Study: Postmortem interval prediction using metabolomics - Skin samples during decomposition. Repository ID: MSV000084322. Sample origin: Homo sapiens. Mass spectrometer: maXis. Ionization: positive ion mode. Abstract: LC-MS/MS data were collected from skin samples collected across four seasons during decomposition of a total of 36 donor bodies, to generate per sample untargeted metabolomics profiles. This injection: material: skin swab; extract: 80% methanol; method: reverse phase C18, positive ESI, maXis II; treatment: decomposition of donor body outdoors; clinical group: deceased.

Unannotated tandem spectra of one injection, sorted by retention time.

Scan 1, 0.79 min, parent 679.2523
ms2 <- data.frame(mass_to_charge = c(366.138, 365.862, 365.132, 364.913, 338.108, 338.080, 337.107, 337.034),
  ab = c(31, 4, 100, 5, 8, 4, 46, 5))

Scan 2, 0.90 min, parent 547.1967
ms2 <- data.frame(mass_to_charge = c(338.107, 337.107, 337.037, 233.076),
  ab = c(11, 100, 6, 12))

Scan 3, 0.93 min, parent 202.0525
ms2 <- data.frame(mass_to_charge = c(202.052, 174.045),
  ab = c(100, 17))

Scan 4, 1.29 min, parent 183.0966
ms2 <- data.frame(mass_to_charge = c(183.100, 165.063, 159.968),
  ab = c(100, 11, 12))

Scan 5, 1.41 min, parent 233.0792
ms2 <- data.frame(mass_to_charge = c(89.866),
  ab = c(100))

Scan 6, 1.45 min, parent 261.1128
ms2 <- data.frame(mass_to_charge = c(227.830, 151.178),
  ab = c(100, 58))

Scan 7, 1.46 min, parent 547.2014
ms2 <- data.frame(mass_to_charge = c(527.174, 389.057, 338.143, 338.107, 337.103, 283.036, 233.083, 177.050),
  ab = c(6, 6, 7, 27, 100, 13, 15, 9))

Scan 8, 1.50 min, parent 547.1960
ms2 <- data.frame(mass_to_charge = c(504.268, 339.110, 339.083, 338.117, 338.053, 337.097, 337.024, 261.115, 243.935, 234.065, 233.077, 149.054),
  ab = c(7, 5, 8, 28, 5, 100, 5, 5, 4, 7, 33, 5))

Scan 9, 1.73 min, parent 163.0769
ms2 <- data.frame(mass_to_charge = c(163.079, 158.505, 141.793, 104.295),
  ab = c(100, 6, 6, 17))

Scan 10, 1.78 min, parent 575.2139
ms2 <- data.frame(mass_to_charge = c(436.089, 366.131, 365.989, 365.140, 345.093, 338.133, 337.103, 337.040, 262.120, 261.111, 261.072),
  ab = c(8, 11, 12, 100, 14, 10, 64, 18, 13, 43, 8))

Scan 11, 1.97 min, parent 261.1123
ms2 <- data.frame(mass_to_charge = c(261.113, 254.819, 207.032, 199.100, 195.187, 182.943, 179.089, 143.104, 95.051, 87.058),
  ab = c(100, 8, 8, 8, 23, 8, 27, 23, 28, 36))

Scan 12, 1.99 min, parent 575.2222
ms2 <- data.frame(mass_to_charge = c(544.141, 541.148, 366.138, 365.135, 356.190, 338.116, 338.075, 337.103, 311.128, 262.111, 261.121, 261.080, 233.078, 233.048, 223.076, 215.997),
  ab = c(8, 7, 16, 100, 5, 17, 12, 100, 10, 14, 42, 7, 18, 15, 8, 8))
